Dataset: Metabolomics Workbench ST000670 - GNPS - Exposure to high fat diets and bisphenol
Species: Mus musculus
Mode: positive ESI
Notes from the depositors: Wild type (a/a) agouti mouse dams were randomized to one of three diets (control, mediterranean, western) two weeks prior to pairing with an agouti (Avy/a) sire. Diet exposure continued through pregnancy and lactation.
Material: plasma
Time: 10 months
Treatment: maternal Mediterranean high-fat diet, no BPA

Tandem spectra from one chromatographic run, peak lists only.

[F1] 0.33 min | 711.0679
>70%	338.0299
30-70%	336.0328; 340.0265; 444.0297; 446.0265
10-30%	177.0321; 283.0322; 285.0288; 391.0294; 442.0325; 497.0292; 499.0260
<10%	179.0290; 287.0260; 389.0322; 393.0259; 495.0320; 550.0290; 551.0288; 552.0267; 605.0254; 658.0250

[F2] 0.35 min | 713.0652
>70%	338.0506; 340.0477
30-70%	336.0533; 444.0567; 446.0538; 499.0571
10-30%	177.0429; 179.0398; 285.0467; 287.0436; 342.0441; 391.0535; 393.0503; 448.0508; 497.0594; 501.0539; 713.0649
<10%	181.0370; 283.0494; 339.0492; 389.0557; 395.0471; 442.0592; 445.0562; 551.0622; 552.0604; 553.0590; 554.0574; 605.0629; 607.0598; 658.0649; 660.0622

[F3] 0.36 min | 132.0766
>70%	86.0920
30-70%	90.0506
10-30%	87.0519
<10%	57.0629; 69.0669; 115.0411

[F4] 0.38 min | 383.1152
>70%	136.9398; 300.9459
30-70%	202.9684; 218.9427; 284.9717
<10%	112.8958; 120.9656; 186.9945; 268.9988; 284.8042

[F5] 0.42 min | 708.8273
>70%	512.8734; 610.8480
30-70%	234.9157; 292.8742; 316.9185; 332.8930; 414.8960; 554.8591; 652.8358; 708.8228
10-30%	136.9394; 218.9418; 300.9451; 456.8787; 472.8536; 480.9234; 528.8503; 644.9285
<10%	210.8750; 276.9008; 284.9725; 308.8517; 318.9179; 334.8877; 382.9459; 430.8671; 464.9516; 488.8304; 496.8944; 528.9390; 570.8278; 580.8959; 610.9219; 652.9944; 653.2487; 653.2989

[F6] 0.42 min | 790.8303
>70%	316.9183; 512.8723; 594.8760; 610.8502; 790.8279
30-70%	234.9164; 332.8915; 414.8970; 496.8999; 692.8505; 736.8339
10-30%	136.9396; 218.9414; 294.8722; 300.9471; 392.9089; 398.9239; 430.8728; 528.8468; 540.8905; 556.8548; 556.9102; 610.9005; 638.8621; 708.8229
<10%	292.8750; 318.9193; 376.9279; 474.8580; 540.9381; 594.8379; 595.0618; 626.8242; 638.9973; 692.9177; 737.1791

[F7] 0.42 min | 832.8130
>70%	316.9176; 832.8140
30-70%	234.9143; 292.8740; 332.8922; 414.8949; 496.8978; 512.8762; 554.8563; 594.8792; 610.8497; 734.8400; 790.8278
10-30%	136.9395; 218.9426; 300.9454; 398.9237; 456.8808; 458.8927; 472.8480; 480.9227; 570.8364; 578.9011; 594.9420; 610.9127; 638.9016; 652.8420; 692.8545; 736.9472
<10%	430.8730; 472.8843; 556.8396; 608.9147; 676.8752; 736.8378; 736.8936

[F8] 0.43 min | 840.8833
>70%	840.8828
30-70%	300.9450; 316.9188; 480.9227; 562.9261; 660.9030; 832.8063
10-30%	218.9416; 234.9170; 292.8737; 398.9214; 456.8838; 464.9426; 472.8542; 496.9104; 512.8729; 554.8610; 578.8981; 594.8740; 610.8503; 676.8799; 734.8289; 742.9106; 790.8249
<10%	136.9376; 308.8482; 324.9049; 382.9494; 414.8983; 496.8903; 562.7665; 692.8552; 736.8074; 742.8060; 790.8831; 832.8561

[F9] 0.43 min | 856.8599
>70%	856.8571
30-70%	300.9461; 316.9203; 480.9252; 578.8976; 676.8801; 840.8859
10-30%	218.9400; 234.9163; 398.9220; 464.9491; 496.8994; 512.8740; 562.9236; 594.8737; 660.7465; 660.9079; 742.9106; 758.8845; 841.0331
<10%	136.9384; 332.8868; 332.9002; 382.9513; 414.8993; 554.8597; 562.7602; 578.8019; 636.8602; 644.9252; 652.8293; 692.8546; 758.8047; 790.8546; 832.8173; 840.7112

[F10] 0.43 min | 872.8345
>70%	316.9187; 578.8990; 856.8586; 872.8311
30-70%	300.9445; 414.9032; 480.9225; 496.8969; 594.7950; 594.8775; 676.8812; 758.8891; 774.8451
10-30%	136.9398; 218.9434; 234.9191; 292.8747; 332.8917; 382.9455; 398.9207; 464.9579; 512.8736; 562.9283; 578.8223; 594.9048; 610.8405; 660.9097; 676.8036; 742.8972; 758.8004; 790.8124; 812.7104; 832.8093; 840.8886; 856.7620; 856.9097

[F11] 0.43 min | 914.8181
>70%	316.9187; 496.8972; 578.8986; 594.8768; 872.8253; 914.8224
30-70%	234.9145; 300.9454; 480.9293; 676.8799; 774.8519; 816.7733; 816.8367; 840.8810; 856.8621; 872.7151
10-30%	176.8711; 292.8763; 332.8935; 398.9139; 398.9328; 414.8902; 456.8897; 472.8613; 512.8720; 538.8774; 594.8036; 618.8265; 636.8585; 660.8814; 692.8501; 734.8300; 774.7623; 774.9341; 812.9338; 872.7763

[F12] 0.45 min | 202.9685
>70%	120.9662
30-70%	202.9716
10-30%	119.0152
<10%	101.0072

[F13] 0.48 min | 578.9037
>70%	480.9222
30-70%	136.9386; 218.9400; 234.9165; 300.9422; 316.9209; 444.9143; 481.0890; 481.2026; 578.9122
10-30%	160.9025; 176.8766; 218.9555; 300.9543; 382.8863; 382.9525; 398.8039; 423.9199; 425.1377; 481.1634; 481.2382; 481.2667; 492.9015; 496.9126; 534.9381
<10%	278.8968; 282.8374; 322.8835; 358.7791; 398.9233; 410.9398; 414.8889; 422.9281; 465.2615; 481.0502; 481.1205

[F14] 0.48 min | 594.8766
>70%	579.3454
30-70%	316.9186
10-30%	136.9397; 160.8984; 176.8753; 218.9403; 300.9442; 317.1019; 409.1607; 491.1296; 496.9047; 578.7999; 578.9051; 579.2095
<10%	166.9660; 180.9705; 234.9116; 284.9575; 332.8895; 332.9117; 398.9194; 414.8885; 417.0176; 444.9086; 452.9107; 480.9270; 481.2196; 492.8984; 497.1486; 579.0444; 579.1326; 579.2355; 579.2787; 579.3013

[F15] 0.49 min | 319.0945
>70%	319.0934
10-30%	138.9377; 220.9405; 236.0414; 277.0835
<10%	94.9335; 112.8988; 135.0793; 136.9390; 136.9514; 145.1146; 147.1132; 160.8984; 161.1312; 192.9054; 198.1301; 218.9423; 236.9114; 236.9421; 237.0377; 256.2256; 263.1636; 263.2002; 274.9070; 277.0086; 280.9525; 281.0708; 281.0919; 281.1075; 281.1362; 281.1531; 281.1737; 281.2045

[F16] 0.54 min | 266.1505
>70%	261.1103; 266.1531
10-30%	249.0732
<10%	115.0813; 121.0183; 177.0680; 249.1167

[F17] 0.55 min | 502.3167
>70%	502.3147
30-70%	88.1137
10-30%	437.1911; 473.2612
<10%	88.0765; 119.0857; 415.2085

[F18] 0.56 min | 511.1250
>70%	502.3141
30-70%	511.1234
10-30%	473.2610
<10%	415.2097; 437.1896; 453.1666

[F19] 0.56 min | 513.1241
>70%	511.1241; 513.1228
30-70%	453.1670; 502.3154
10-30%	437.1947; 473.2646; 502.2779
<10%	58.0705; 99.0921; 119.0834; 119.0942; 415.2098; 435.1638; 455.1805; 471.1628; 471.1885; 511.2554; 511.2934

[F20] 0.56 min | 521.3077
>70%	521.3069
10-30%	513.1234; 513.1747
<10%	203.0241; 269.0695; 295.0874; 415.2191; 437.1857; 438.2104; 439.2019; 453.1610; 453.2306; 455.1677; 459.1744; 471.1629; 473.2590; 473.2708; 483.8655; 489.1712; 489.2014; 502.2974; 502.3178; 511.1222; 511.1552; 511.1852; 511.3065; 513.2875; 513.3123; 519.6318

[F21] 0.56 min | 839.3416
>70%	453.1673
10-30%	425.1357; 839.3367
<10%	521.3063

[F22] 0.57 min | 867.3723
>70%	453.1650
10-30%	454.0574; 454.5539; 454.7209; 454.8798; 867.3652
<10%	451.7219; 454.0780; 454.2437; 454.2879; 454.3793; 454.4092; 455.0562

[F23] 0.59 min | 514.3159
>70%	514.3154
10-30%	100.1117; 415.2090; 488.2961
<10%	83.0868; 99.0928; 119.0846; 129.0580; 135.0806; 277.0750; 281.1346; 368.0033; 380.1087; 438.1944; 454.1666; 456.1657; 456.1850; 460.2668; 461.7586; 472.1653; 488.2218; 488.2709; 488.3692; 497.3606; 512.6632

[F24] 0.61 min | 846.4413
>70%	415.2100
30-70%	432.2365
10-30%	119.0855; 281.1382; 846.4394
<10%	135.0802; 295.1169; 397.2005; 413.8864

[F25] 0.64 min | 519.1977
>70%	437.1916
10-30%	516.3289; 519.1937
<10%	459.1732

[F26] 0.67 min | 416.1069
>70%	119.0855
30-70%	120.0887
<10%	133.0638; 135.0797; 136.0829; 282.1402

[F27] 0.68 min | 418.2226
>70%	416.2128
30-70%	119.0849; 120.0882; 418.2171
10-30%	121.0912
<10%	117.0704; 122.0955; 133.0633; 135.0788; 136.0809; 267.1265; 282.1408; 398.2067; 401.2140; 415.2116

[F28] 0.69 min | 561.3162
>70%	453.1653
10-30%	147.1119; 561.3204
<10%	130.0856; 147.0747; 543.3218

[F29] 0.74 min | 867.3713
>70%	453.1658
10-30%	454.5565; 867.3693
<10%	451.7221; 454.0574; 454.2440; 454.3816; 454.4106; 454.7221; 454.8807; 455.0577

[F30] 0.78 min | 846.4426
>70%	415.2110
10-30%	432.2383; 846.4418
<10%	119.0859; 135.0804; 281.1386

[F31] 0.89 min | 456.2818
>70%	437.1925
10-30%	456.2798
<10%	59.0625; 88.1127; 303.1195

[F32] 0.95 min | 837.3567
>70%	423.1561; 453.1666
10-30%	484.3040; 837.3636
<10%	422.2060; 423.2011; 437.1931; 438.1964; 439.1986; 495.2120

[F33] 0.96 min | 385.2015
>70%	133.0641
10-30%	251.1277; 365.2840
<10%	105.0735; 235.1302; 337.2108; 337.2305; 368.2536; 382.1243; 382.2446; 382.3123

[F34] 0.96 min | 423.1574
>70%	423.1559
10-30%	397.1978; 414.2263
<10%	119.0873; 133.0652; 135.0790; 149.0993; 159.1168; 173.0951; 175.0163; 199.1132; 207.0992; 217.1268; 251.1279; 263.1249; 263.1525; 293.0393; 346.0194; 349.0929; 350.0989; 385.2912; 385.3383; 397.2277; 405.1976; 405.2062; 406.1580; 414.3155; 414.3457

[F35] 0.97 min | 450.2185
>70%	435.1523
30-70%	119.0838; 423.1572; 433.1732; 450.2127
10-30%	349.0956; 405.1561
<10%	133.0637; 135.0793; 165.0280; 255.2088; 287.2043; 293.0321; 299.1039; 338.0266; 350.1047; 394.0942; 397.2022; 406.1421; 406.1699; 406.2274; 414.2229; 415.3058; 418.2152; 433.2067; 435.2098; 435.2550; 435.2907; 435.3163; 445.0335

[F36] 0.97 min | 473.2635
>70%	473.2631
30-70%	59.0622
10-30%	457.2581
<10%	88.1113; 119.0848; 198.9921; 355.2163; 387.1877; 391.1519; 406.2310; 423.2387; 433.1755; 435.1586; 440.2676; 450.2156; 450.2934; 457.1752; 457.3277

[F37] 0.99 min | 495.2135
>70%	495.2122
10-30%	184.0723
<10%	124.9981; 185.0769; 249.1113; 425.2301; 435.1564; 437.1914; 443.2345; 453.2216; 473.2922; 477.3078; 486.2930; 488.3010

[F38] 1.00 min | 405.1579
>70%	349.0945
10-30%	133.0652; 175.0137; 293.0355; 337.1763; 388.2087
<10%	57.0755; 59.0521; 119.0842; 126.0183; 134.0670; 147.1140; 159.1174; 253.1320; 277.0505; 332.1347; 388.1902

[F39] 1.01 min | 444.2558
>70%	444.2579
30-70%	119.0851; 399.2003
10-30%	133.0647; 251.1280; 343.1310; 427.2083; 430.2556
<10%	59.0627; 88.1132; 117.0699; 129.0553; 135.0803; 175.0591; 227.0668; 235.1464; 264.1342; 265.1359; 277.1838; 279.1193; 283.1099; 287.0670; 293.1334; 383.9704; 385.1983; 391.2053; 395.1793; 399.2480; 409.2266; 413.1947; 427.2385; 427.3123; 430.2273; 430.2899; 430.3251; 430.3519

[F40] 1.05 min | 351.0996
>70%	321.2392
30-70%	351.0981
10-30%	193.0641; 277.0852
<10%	133.0625; 157.1002; 231.0801; 277.1015; 299.2584; 319.2261; 320.2297
